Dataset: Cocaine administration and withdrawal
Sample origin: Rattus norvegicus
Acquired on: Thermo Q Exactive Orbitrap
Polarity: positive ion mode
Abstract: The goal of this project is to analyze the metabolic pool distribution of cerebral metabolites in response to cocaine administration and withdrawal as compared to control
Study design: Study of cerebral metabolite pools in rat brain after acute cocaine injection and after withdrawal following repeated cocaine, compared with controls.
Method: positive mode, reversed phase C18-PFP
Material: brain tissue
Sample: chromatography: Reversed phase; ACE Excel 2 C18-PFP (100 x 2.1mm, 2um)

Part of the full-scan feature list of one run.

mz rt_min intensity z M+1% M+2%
592.3 2.81 7.8e5 - - -
493.6 2.81 2.1e5 - - -
970.2 2.82 3.2e5 - - -
166.1 2.82 2.0e5 - - -
808.7 2.82 2.0e5 - - -
727.4 2.82 1.6e5 - - -
673.0 2.83 1.8e5 - - -
509.9 2.84 5.0e5 1 10 -
679.2 2.84 2.6e5 - - -
377.3 2.85 5.7e6 1 20 3
679.6 2.85 2.6e5 1 12 -
752.0 2.85 2.3e5 - - -
753.7 2.85 1.9e5 1 23 -
860.1 2.86 1.9e5 - - -
508.1 2.86 1.7e5 1 26 -
594.1 2.87 1.8e5 - - -
860.6 2.87 1.6e5 1 19 -
236.1 2.87 1.6e5 1 20 -
790.3 2.88 2.3e5 - - -
592.5 2.89 2.0e6 - - -
789.6 2.89 1.2e6 - - -
634.9 2.89 5.7e5 1 9 -
793.5 2.89 5.3e5 - - -
506.4 2.89 5.3e5 - - -
474.2 2.89 4.9e5 - - -
674.9 2.89 2.8e5 - - -
570.7 2.89 2.0e5 1 16 -
793.1 2.90 6.0e5 - - -
669.6 2.90 1.5e5 1 23 -
972.8 2.90 5.2e5 - - -
811.0 2.90 3.3e5 - - -
973.5 2.90 3.2e5 1 14 -
654.6 2.91 6.2e5 - - -
624.4 2.91 2.5e5 1 13 -
96.2 2.92 2.9e5 - - -
375.2 2.92 1.9e5 1 34 -
244.0 2.92 9.9e6 1 15 -
246.0 2.92 9.4e6 1 9 1
818.6 2.92 2.7e6 - - -
817.8 2.92 4.7e5 - - -
488.7 2.92 2.6e5 - - -
486.6 2.92 1.9e5 - - -
439.9 2.92 1.5e5 - - -
655.1 2.93 1.7e6 - - -
546.0 2.93 5.1e5 - - -
900.5 2.93 4.5e5 - - -
675.8 2.93 4.4e5 1 32 -
540.8 2.93 3.0e5 - - -
855.5 2.93 2.3e5 1 30 -
197.1 2.93 1.7e5 - - -
865.7 2.93 1.5e5 1 55 -
196.0 2.94 2.6e5 - - -
513.8 2.94 2.1e5 - - -
642.5 2.94 2.0e5 - - -
973.1 2.94 4.0e5 - - -
585.4 2.95 6.0e5 1 20 -
432.3 2.95 4.8e5 1 21 -
642.0 2.95 3.0e5 - - -
877.6 2.96 2.2e6 - - -
702.3 2.96 2.2e6 - - -
648.7 2.96 2.4e5 - - -
703.7 2.96 1.7e5 1 35 -
734.4 2.96 1.5e5 1 45 -
599.6 2.97 2.8e6 - - -
798.9 2.97 1.2e6 1 37 -
479.8 2.97 6.3e5 1 5 3
599.0 2.98 3.0e5 - - -
723.8 2.98 1.8e5 - - -
612.5 2.98 1.6e5 - - -
724.2 2.98 1.6e5 - - -
639.0 2.98 1.5e5 - - -
638.6 2.99 3.2e5 - - -
682.5 2.99 3.2e5 - - -
850.8 2.99 1.8e5 1 34 -
546.5 3.00 4.5e5 1 16 -
909.8 3.00 3.1e5 - - -
683.0 3.00 9.3e5 - - -
708.8 3.00 3.4e5 1 47 14
596.1 3.02 1.6e6 - - -
794.5 3.02 6.9e5 - - -
794.0 3.02 6.0e5 - - -
477.0 3.02 3.4e5 1 9 -
728.8 3.02 2.7e5 - - -
971.6 3.02 1.8e5 - - -
590.2 3.02 1.6e5 - - -
237.1 3.02 1.5e5 1 19 -
729.5 3.02 3.5e5 1 18 -
583.4 3.02 2.8e5 1 14 -
786.5 3.02 2.0e5 1 29 -
214.1 3.02 2.0e5 1 20 -
729.1 3.03 3.9e5 - - -
905.6 3.03 2.7e5 1 41 -
679.4 3.04 8.4e5 1 11 4
558.2 3.04 4.0e5 1 7 -
543.8 3.04 3.6e5 1 8 -
753.8 3.04 1.7e5 - - -
754.5 3.04 1.7e6 - - -
603.8 3.04 1.0e6 - - -
743.8 3.04 3.9e5 1 15 -
905.3 3.04 2.7e5 1 41 -
959.0 3.05 6.0e5 1 9 5
543.6 3.05 3.1e5 - - -
770.4 3.05 2.9e5 - - -
767.6 3.06 1.2e6 - - -
770.8 3.06 9.5e5 - - -
639.7 3.06 6.1e5 - - -
959.5 3.06 4.1e5 1 13 -
641.6 3.06 2.8e5 - - -
548.5 3.06 2.7e5 - - -
771.1 3.07 1.4e6 - - -
476.3 3.07 4.3e5 1 25 6
617.0 3.07 3.8e5 1 14 -
767.0 3.07 2.0e5 - - -
854.9 3.07 1.5e5 - - -
735.9 3.08 3.9e5 - - -
589.1 3.08 3.4e5 - - -
719.8 3.08 1.5e5 - - -
736.3 3.08 7.2e5 - - -
981.1 3.08 3.2e5 1 21 -
742.0 3.08 2.3e5 - - -
279.3 3.08 1.7e5 - - -
742.6 3.09 1.6e5 - - -
761.5 3.10 1.7e6 - - -
813.1 3.10 3.9e5 - - -
609.4 3.11 1.1e6 - - -
813.6 3.11 7.2e5 - - -
651.0 3.11 2.7e5 1 39 12
753.5 3.11 2.0e5 - - -
160.2 3.12 6.9e5 1 14 -
139.2 3.12 5.3e5 1 9 -
376.1 3.12 2.8e5 1 22 -
827.4 3.12 1.7e5 - - -
234.1 3.12 3.7e6 1 12 2
217.1 3.12 1.7e6 1 12 3
267.1 3.12 4.0e5 1 15 8
732.4 3.12 3.0e5 1 22 17
586.2 3.12 2.6e5 - - -
976.1 3.12 1.7e5 1 70 -
239.2 3.12 1.6e5 1 18 -
757.4 3.13 3.9e5 - - -
732.9 3.13 2.4e5 - - -
855.2 3.14 5.0e5 - - -
570.5 3.14 2.4e5 - - -
757.9 3.14 1.5e6 - - -
606.5 3.14 7.2e5 - - -
684.4 3.14 5.6e5 1 10 -
662.5 3.14 3.6e5 - - -
855.9 3.14 1.5e5 - - -
758.1 3.15 1.4e6 1 7 2
752.3 3.15 2.8e5 - - -
894.6 3.15 2.0e5 - - -
606.0 3.15 1.5e5 - - -
716.3 3.16 7.4e5 - - -
597.1 3.16 2.5e5 - - -
720.2 3.17 3.2e5 - - -
959.9 3.17 2.1e5 - - -
307.3 3.18 2.0e5 1 19 8
959.5 3.18 2.0e5 1 64 19
520.3 3.18 4.0e5 1 24 8
719.8 3.18 1.6e5 - - -
902.2 3.21 8.8e5 - - -
722.0 3.21 8.8e5 1 8 -
601.7 3.21 3.5e5 1 16 -
762.7 3.23 2.4e5 - - -
763.4 3.23 2.0e5 - - -
719.1 3.24 6.8e5 - - -
898.6 3.24 5.8e5 - - -
599.4 3.24 2.6e5 - - -
898.0 3.24 2.1e5 - - -
633.2 3.25 2.4e5 1 12 -
791.2 3.26 3.8e5 - - -
994.5 3.26 2.6e5 1 38 -
192.1 3.27 1.5e5 - - -
564.3 3.28 3.2e5 1 27 -
741.1 3.29 4.8e5 1 20 -
638.7 3.30 2.5e5 1 14 -
797.9 3.31 2.1e5 - - -
151.1 3.32 1.5e6 1 20 4
794.6 3.34 3.2e5 1 16 -
635.9 3.34 1.5e5 1 31 -
924.5 3.35 1.6e5 1 42 -
608.3 3.37 2.4e5 1 27 11
313.2 3.37 2.2e5 1 17 -
96.8 3.38 1.0e6 - - -
90.2 3.39 1.6e5 - - -
817.1 3.40 2.9e5 1 29 -
247.1 3.41 2.5e5 1 16 -
264.0 3.41 1.6e5 1 24 -
470.0 3.42 5.4e5 1 24 5
453.4 3.42 4.5e5 1 25 6
475.4 3.42 1.8e5 1 27 11
652.3 3.46 1.7e5 1 36 -
199.0 3.46 3.6e6 1 17 2
377.5 3.46 4.6e5 - - -
378.7 3.46 3.3e5 1 15 -
167.2 3.46 2.3e5 - - -
597.8 3.46 1.7e5 1 42 18
198.0 3.47 1.2e7 - - -
181.2 3.47 9.6e6 - - -
182.2 3.47 2.8e6 1 15 -
203.1 3.47 8.9e5 - - -
737.6 3.47 3.6e5 - - -
382.8 3.47 3.6e5 - - -
204.1 3.47 2.8e5 - - -
96.1 3.47 2.3e5 - - -
594.0 3.47 1.7e5 - - -
383.9 3.47 1.7e5 1 29 -
596.9 3.47 1.5e5 - - -
180.3 3.48 1.8e6 - - -
360.7 3.48 5.9e5 - - -
135.2 3.48 4.8e5 - - -
151.2 3.48 3.0e5 - - -
595.0 3.48 2.7e5 - - -
596.0 3.48 1.8e5 - - -
179.4 3.48 1.5e5 - - -
197.1 3.48 1.2e6 - - -
738.0 3.48 2.6e5 - - -
708.6 3.50 2.4e5 1 7 -
850.1 3.50 5.6e5 - - -
357.3 3.52 3.7e5 - - -
389.3 3.55 1.7e5 - - -
379.3 3.60 4.9e5 - - -
829.0 3.61 3.1e5 - - -
920.8 3.62 2.2e5 1 23 -
401.4 3.66 5.0e5 - - -
901.6 3.69 2.8e5 - - -
280.3 3.69 2.3e5 1 27 14
167.0 3.70 5.2e5 - - -
150.2 3.71 6.7e6 - - -
151.2 3.71 1.6e6 1 12 -
299.0 3.71 6.9e5 - - -
182.0 3.71 3.7e5 - - -
299.9 3.71 3.5e5 1 25 -
298.3 3.71 2.7e5 - - -
172.1 3.71 1.7e5 - - -
149.3 3.71 3.8e5 - - -
423.3 3.72 2.7e5 1 33 -
378.0 3.73 2.0e5 - - -
377.1 3.73 1.7e5 - - -
180.1 3.73 6.7e5 - - -
163.1 3.73 2.2e5 - - -
916.6 3.75 3.8e5 1 27 5
96.1 3.76 1.6e5 - - -
445.4 3.77 4.6e5 - - -
243.1 3.79 4.5e5 1 14 -
171.2 3.80 1.9e6 1 13 -
883.5 3.80 2.9e5 1 34 -
848.6 3.80 2.3e5 - - -
887.7 3.80 1.7e5 1 19 -
467.3 3.82 3.4e5 - - -
319.0 3.86 8.1e5 - - -
602.9 3.86 6.6e5 - - -
301.2 3.86 5.5e5 - - -
604.0 3.86 5.1e5 1 54 -
489.5 3.86 3.7e5 1 13 -
320.0 3.86 3.6e5 1 34 8
302.2 3.86 3.6e5 - - -
300.2 3.86 2.0e5 - - -
303.2 3.86 1.5e5 1 25 -
625.0 3.87 1.5e5 - - -
196.0 3.88 2.9e5 - - -
318.1 3.88 2.0e5 - - -
850.7 3.88 1.6e5 - - -
511.5 3.91 2.5e5 1 21 -
212.0 3.93 1.5e5 - - -
533.5 3.95 3.6e5 1 13 9
220.1 3.96 1.5e5 1 23 -
96.1 3.98 1.5e5 - - -
555.4 3.99 2.2e5 - - -
366.3 4.01 2.2e6 1 18 3
577.4 4.02 2.5e5 - - -
599.5 4.06 2.4e5 - - -
621.5 4.09 2.1e5 1 15 -
420.4 4.09 1.7e5 - - -
139.2 4.10 2.1e6 1 10 -
212.1 4.10 5.9e5 - - -
195.2 4.10 2.9e5 - - -
211.5 4.10 2.7e5 - - -
213.0 4.10 1.9e5 1 19 -
840.8 4.12 4.6e5 1 30 -
908.1 4.12 2.8e5 - - -
908.8 4.13 1.1e6 - - -
981.3 4.13 1.8e5 - - -
916.2 4.13 1.5e5 1 75 -
873.6 4.15 2.0e5 1 49 -
879.3 4.15 1.9e5 1 35 -
880.0 4.15 1.7e5 - - -
449.7 4.16 1.8e5 - - -
464.5 4.18 3.2e5 - - -
811.5 4.20 4.4e5 - - -
805.8 4.20 3.3e5 - - -
806.4 4.20 2.2e5 1 24 15
479.2 4.21 2.3e5 - - -
865.5 4.21 1.5e5 1 26 -
96.0 4.21 1.5e5 - - -
872.0 4.21 1.5e5 1 66 24
933.4 4.22 6.3e5 - - -
870.3 4.22 4.8e5 1 13 -
864.8 4.22 3.0e5 1 13 -
494.1 4.22 1.7e5 - - -
932.4 4.23 5.7e5 - - -
938.1 4.23 3.6e5 - - -
939.6 4.23 1.6e5 - - -
999.4 4.24 2.6e5 - - -
940.2 4.24 1.6e5 1 41 -
508.5 4.26 2.9e5 1 14 13
523.2 4.28 3.6e5 - - -
917.1 4.28 2.3e5 1 14 6
198.0 4.28 2.1e5 - - -
161.1 4.29 1.7e5 - - -
537.9 4.30 3.4e5 - - -
552.5 4.31 2.4e5 1 19 -
567.3 4.34 3.1e5 - - -
582.0 4.36 2.6e5 - - -
596.6 4.38 2.1e5 - - -
454.3 4.39 1.8e5 1 28 -
611.2 4.40 1.8e5 1 13 18
485.0 4.43 1.5e5 - - -
496.1 4.44 1.7e5 1 36 -
507.1 4.46 1.8e5 1 31 -
518.1 4.47 1.6e5 1 24 -
242.0 4.48 2.5e6 1 15 6
256.1 4.48 2.8e5 - - -
256.8 4.48 1.9e5 1 29 -
866.3 4.48 1.5e5 1 17 -
225.2 4.49 1.1e6 - - -
95.9 4.49 1.9e5 - - -
529.1 4.49 1.7e5 1 37 -
865.6 4.49 1.6e5 - - -
226.1 4.49 1.4e6 - - -
227.1 4.49 4.9e5 1 18 -
209.2 4.49 4.3e5 - - -
199.2 4.50 3.5e5 1 20 -
208.2 4.50 1.6e5 - - -
551.1 4.51 2.1e5 1 20 -
562.1 4.53 2.2e5 1 33 -
573.1 4.54 2.0e5 1 38 23
584.2 4.55 1.7e5 1 39 -
595.1 4.56 2.1e5 1 26 19
606.1 4.58 1.7e5 - - -
617.1 4.58 1.7e5 1 35 -
254.2 4.60 1.7e5 - - -
628.1 4.60 1.7e5 1 18 21
506.2 4.60 1.5e5 1 27 20
208.0 4.61 1.5e5 - - -
223.1 4.61 2.6e5 1 25 -
523.8 4.62 1.6e5 1 44 -
532.6 4.63 1.6e5 - - -
96.1 4.63 1.6e5 - - -
541.4 4.64 1.8e5 1 48 29
683.2 4.64 1.5e5 1 33 23
559.1 4.65 2.5e5 1 29 30
550.4 4.65 1.9e5 1 48 -
567.9 4.66 2.9e5 1 38 25
576.6 4.67 2.9e5 1 37 28
594.2 4.68 2.3e5 1 50 -
594.5 4.69 2.1e5 1 54 -
585.4 4.69 1.8e5 - - -
603.0 4.69 2.4e5 1 50 -
611.9 4.70 2.8e5 1 36 -
256.0 4.70 8.4e5 1 18 8
239.2 4.70 3.1e5 1 22 -
620.6 4.70 2.1e5 1 50 -
613.5 4.70 1.7e5 1 32 29
629.4 4.72 1.9e5 1 62 17
96.2 4.72 1.7e5 - - -
158.2 4.72 8.7e5 1 14 -
534.9 4.72 2.0e5 1 27 -
638.0 4.72 1.6e5 1 54 -
542.3 4.73 1.9e5 1 46 24
396.1 4.75 3.1e5 1 20 8
279.2 4.77 2.8e5 1 26 -
225.2 4.85 6.8e5 1 16 -
186.2 4.88 2.2e5 - - -
209.2 4.95 7.1e5 1 16 -
165.0 4.96 1.5e5 - - -
179.2 4.97 1.0e6 - - -
468.1 4.97 7.9e5 1 28 6
300.2 5.02 2.1e5 - - -
330.1 5.05 2.5e5 1 21 -
234.0 5.05 2.2e5 - - -
217.1 5.05 2.2e5 - - -
306.2 5.06 7.6e6 1 17 2
289.1 5.06 9.4e5 1 20 4
311.3 5.06 3.6e5 1 21 -
334.0 5.07 1.6e5 - - -
284.1 5.08 1.5e5 - - -
262.0 5.09 5.4e5 1 20 -
540.2 5.09 3.6e5 1 32 13
245.1 5.09 2.5e5 - - -
342.0 5.10 2.1e5 1 33 -
570.2 5.10 1.5e5 - - -
246.1 5.11 6.0e5 1 16 -
229.2 5.11 2.8e5 1 24 -
283.3 5.11 1.6e5 - - -
354.3 5.14 4.7e5 1 26 9
359.3 5.14 2.1e5 - - -
260.1 5.14 2.0e5 1 25 -
324.4 5.14 3.1e6 1 22 3
346.3 5.14 2.1e5 1 32 -
